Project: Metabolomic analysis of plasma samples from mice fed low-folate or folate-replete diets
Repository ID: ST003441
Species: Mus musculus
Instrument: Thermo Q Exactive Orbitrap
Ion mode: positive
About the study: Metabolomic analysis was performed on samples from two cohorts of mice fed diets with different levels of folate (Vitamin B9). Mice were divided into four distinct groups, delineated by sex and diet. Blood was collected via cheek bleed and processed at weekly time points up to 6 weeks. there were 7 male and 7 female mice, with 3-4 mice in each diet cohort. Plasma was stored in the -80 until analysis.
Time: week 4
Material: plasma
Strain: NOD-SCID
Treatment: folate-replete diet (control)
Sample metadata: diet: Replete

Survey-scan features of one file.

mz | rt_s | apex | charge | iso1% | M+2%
128.071 | 463 | 1.5e5 | - | - | -
204.063 | 465 | 7.1e5 | - | - | -
91.054 | 465 | 5.7e5 | - | - | -
182.090 | 465 | 3.9e5 | - | - | -
289.139 | 465 | 2.7e5 | - | - | -
960.467 | 465 | 2.6e5 | - | - | -
129.092 | 465 | 2.5e5 | - | - | -
87.399 | 465 | 2.3e5 | - | - | -
182.018 | 465 | 2.2e5 | - | - | -
190.144 | 465 | 2.0e5 | - | - | -
107.049 | 465 | 1.7e5 | - | - | -
77.038 | 465 | 1.4e5 | - | - | -
90.066 | 465 | 1.4e5 | - | - | -
167.082 | 465 | 1.3e5 | - | - | -
136.034 | 465 | 1.2e5 | - | - | -
968.138 | 466 | 1.0e6 | - | - | -
212.106 | 466 | 6.6e5 | - | - | -
184.085 | 466 | 3.5e5 | - | - | -
183.078 | 466 | 2.5e5 | - | - | -
107.632 | 466 | 1.5e5 | - | - | -
164.071 | 466 | 1.3e5 | - | - | -
166.086 | 466 | 1.3e5 | - | - | -
413.778 | 466 | 1.1e5 | - | - | -
783.757 | 467 | 6.8e5 | - | - | -
212.012 | 467 | 2.5e5 | - | - | -
84.396 | 467 | 2.1e5 | - | - | -
837.614 | 467 | 1.7e5 | - | - | -
125.107 | 467 | 1.6e5 | - | - | -
964.355 | 467 | 1.5e5 | - | - | -
971.030 | 469 | 9.1e5 | - | - | -
972.699 | 469 | 3.7e5 | - | - | -
212.109 | 469 | 2.4e5 | - | - | -
875.830 | 469 | 2.4e5 | - | - | -
873.991 | 469 | 2.2e5 | - | - | -
960.913 | 469 | 2.1e5 | - | - | -
783.629 | 471 | 8.3e5 | - | - | -
133.061 | 471 | 2.4e5 | - | - | -
966.364 | 471 | 2.3e5 | - | - | -
794.571 | 471 | 2.1e5 | - | - | -
875.631 | 472 | 6.1e5 | - | - | -
161.092 | 472 | 5.9e5 | - | - | -
966.805 | 472 | 5.7e5 | - | - | -
871.524 | 472 | 5.0e5 | 2 | 123 | -
170.096 | 472 | 3.9e5 | - | - | -
212.081 | 472 | 2.8e5 | - | - | -
180.069 | 472 | 2.1e5 | - | - | -
251.054 | 472 | 2.0e5 | - | - | -
107.608 | 472 | 1.7e5 | - | - | -
871.826 | 473 | 9.1e5 | - | - | -
871.625 | 473 | 7.6e5 | - | - | -
784.008 | 473 | 7.0e5 | - | - | -
971.140 | 473 | 5.9e5 | - | - | -
969.251 | 473 | 5.6e5 | - | - | -
794.208 | 473 | 5.1e5 | - | - | -
794.117 | 473 | 5.0e5 | - | - | -
973.031 | 473 | 4.5e5 | - | - | -
794.028 | 473 | 4.3e5 | - | - | -
794.300 | 473 | 4.2e5 | - | - | -
969.918 | 473 | 3.4e5 | - | - | -
948.355 | 473 | 3.3e5 | - | - | -
967.138 | 473 | 3.0e5 | - | - | -
212.897 | 473 | 2.6e5 | - | - | -
165.120 | 473 | 2.3e5 | - | - | -
87.399 | 473 | 2.0e5 | - | - | -
616.176 | 473 | 2.0e5 | - | - | -
212.079 | 473 | 1.7e5 | - | - | -
878.553 | 473 | 1.6e5 | - | - | -
814.624 | 473 | 1.5e5 | - | - | -
875.331 | 474 | 9.9e5 | - | - | -
144.066 | 474 | 4.2e5 | - | - | -
291.118 | 474 | 4.1e5 | - | - | -
793.935 | 474 | 4.0e5 | - | - | -
162.134 | 474 | 3.5e5 | - | - | -
115.050 | 474 | 2.7e5 | - | - | -
85.028 | 474 | 2.4e5 | - | - | -
893.862 | 474 | 2.3e5 | - | - | -
193.134 | 474 | 2.1e5 | - | - | -
130.050 | 474 | 1.4e5 | - | - | -
423.183 | 475 | 3.6e5 | - | - | -
160.126 | 475 | 3.6e5 | - | - | -
735.395 | 475 | 3.0e5 | - | - | -
205.086 | 475 | 1.7e5 | - | - | -
144.985 | 475 | 1.7e5 | - | - | -
827.748 | 475 | 1.6e5 | - | - | -
873.229 | 476 | 1.0e6 | 2 | 116 | -
972.367 | 476 | 5.3e5 | - | - | -
875.531 | 476 | 5.1e5 | - | - | -
969.362 | 476 | 3.9e5 | - | - | -
102.091 | 476 | 3.1e5 | - | - | -
972.918 | 476 | 2.6e5 | - | - | -
160.187 | 476 | 1.8e5 | - | - | -
871.723 | 478 | 9.8e5 | - | - | -
871.926 | 478 | 6.4e5 | - | - | -
926.905 | 478 | 3.0e5 | - | - | -
834.515 | 478 | 2.9e5 | - | - | -
103.039 | 478 | 2.5e5 | - | - | -
240.096 | 478 | 2.3e5 | - | - | -
781.504 | 478 | 1.8e5 | - | - | -
212.033 | 478 | 1.7e5 | - | - | -
445.164 | 479 | 5.8e5 | - | - | -
215.139 | 479 | 3.8e5 | - | - | -
963.465 | 479 | 3.1e5 | - | - | -
828.550 | 479 | 2.7e5 | - | - | -
735.729 | 479 | 2.7e5 | 3 | 66 | -
952.237 | 479 | 2.3e5 | - | - | -
775.309 | 479 | 2.0e5 | - | - | -
236.916 | 479 | 1.8e5 | - | - | -
244.079 | 479 | 1.6e5 | - | - | -
144.102 | 480 | 5.5e5 | - | - | -
872.127 | 480 | 5.2e5 | - | - | -
972.809 | 480 | 4.8e5 | - | - | -
794.481 | 480 | 3.6e5 | - | - | -
161.130 | 480 | 2.2e5 | - | - | -
973.360 | 480 | 2.2e5 | - | - | -
234.918 | 480 | 2.1e5 | - | - | -
165.088 | 480 | 1.6e5 | - | - | -
218.113 | 481 | 7.5e5 | - | - | -
794.391 | 481 | 4.6e5 | - | - | -
875.730 | 481 | 4.5e5 | - | - | -
123.040 | 481 | 4.0e5 | - | - | -
794.572 | 481 | 3.6e5 | - | - | -
927.239 | 481 | 3.1e5 | - | - | -
128.953 | 481 | 3.1e5 | - | - | -
362.138 | 481 | 2.4e5 | - | - | -
971.474 | 481 | 2.2e5 | - | - | -
194.886 | 481 | 1.4e5 | - | - | -
199.181 | 481 | 1.3e5 | - | - | -
860.622 | 482 | 2.8e5 | - | - | -
876.664 | 482 | 2.6e5 | - | - | -
973.140 | 482 | 2.4e5 | - | - | -
795.937 | 482 | 2.1e5 | - | - | -
150.027 | 482 | 2.0e5 | - | - | -
125.090 | 482 | 1.6e5 | - | - | -
874.029 | 484 | 6.3e5 | - | - | -
301.082 | 484 | 3.4e5 | - | - | -
290.160 | 484 | 3.0e5 | - | - | -
875.829 | 484 | 2.8e5 | - | - | -
960.579 | 484 | 2.6e5 | - | - | -
150.058 | 484 | 1.9e5 | - | - | -
190.119 | 484 | 1.9e5 | - | - | -
120.081 | 484 | 1.5e5 | - | - | -
315.082 | 485 | 8.6e5 | 1 | 18 | -
735.395 | 485 | 1.6e5 | - | - | -
142.098 | 485 | 1.1e5 | - | - | -
875.132 | 486 | 9.0e5 | - | - | -
794.298 | 486 | 4.3e5 | - | - | -
266.111 | 486 | 3.8e5 | - | - | -
927.128 | 486 | 3.4e5 | - | - | -
212.081 | 486 | 2.6e5 | - | - | -
277.089 | 486 | 2.0e5 | - | - | -
198.124 | 486 | 1.3e5 | - | - | -
875.331 | 487 | 7.3e5 | - | - | -
875.431 | 487 | 6.9e5 | - | - | -
872.326 | 487 | 2.2e5 | - | - | -
288.144 | 487 | 1.7e5 | - | - | -
870.845 | 488 | 3.0e5 | - | - | -
927.350 | 488 | 1.6e5 | - | - | -
876.772 | 488 | 1.3e5 | - | - | -
213.123 | 489 | 3.5e5 | - | - | -
972.145 | 489 | 1.9e5 | - | - | -
892.575 | 489 | 1.8e5 | - | - | -
366.115 | 489 | 1.6e5 | - | - | -
245.132 | 489 | 1.5e5 | - | - | -
413.778 | 489 | 1.2e5 | - | - | -
197.090 | 491 | 6.7e5 | - | - | -
875.031 | 491 | 5.5e5 | - | - | -
344.134 | 491 | 3.6e5 | - | - | -
972.588 | 491 | 2.9e5 | - | - | -
715.899 | 491 | 1.7e5 | - | - | -
414.226 | 491 | 1.6e5 | - | - | -
231.124 | 491 | 1.4e5 | - | - | -
130.086 | 492 | 8.5e5 | - | - | -
112.076 | 492 | 4.8e5 | - | - | -
134.081 | 492 | 3.8e5 | - | - | -
84.081 | 492 | 2.2e5 | - | - | -
212.078 | 492 | 1.5e5 | - | - | -
365.174 | 492 | 1.4e5 | - | - | -
116.107 | 492 | 1.3e5 | - | - | -
212.174 | 493 | 2.2e5 | - | - | -
206.045 | 493 | 2.1e5 | - | - | -
142.134 | 493 | 1.4e5 | - | - | -
805.553 | 493 | 1.4e5 | - | - | -
975.470 | 493 | 1.3e5 | - | - | -
803.526 | 494 | 2.3e5 | - | - | -
875.925 | 494 | 1.6e5 | - | - | -
972.033 | 494 | 1.2e5 | - | - | -
151.023 | 494 | 1.0e5 | - | - | -
172.067 | 495 | 2.9e5 | - | - | -
74.024 | 495 | 2.4e5 | - | - | -
204.009 | 495 | 1.6e5 | - | - | -
210.017 | 495 | 1.5e5 | - | - | -
154.044 | 495 | 1.3e5 | - | - | -
871.627 | 497 | 2.0e5 | - | - | -
405.199 | 497 | 2.0e5 | - | - | -
377.141 | 497 | 1.8e5 | - | - | -
775.473 | 497 | 1.8e5 | - | - | -
968.027 | 497 | 1.7e5 | - | - | -
343.161 | 497 | 1.6e5 | - | - | -
242.113 | 497 | 1.4e5 | - | - | -
150.058 | 497 | 9.8e4 | - | - | -
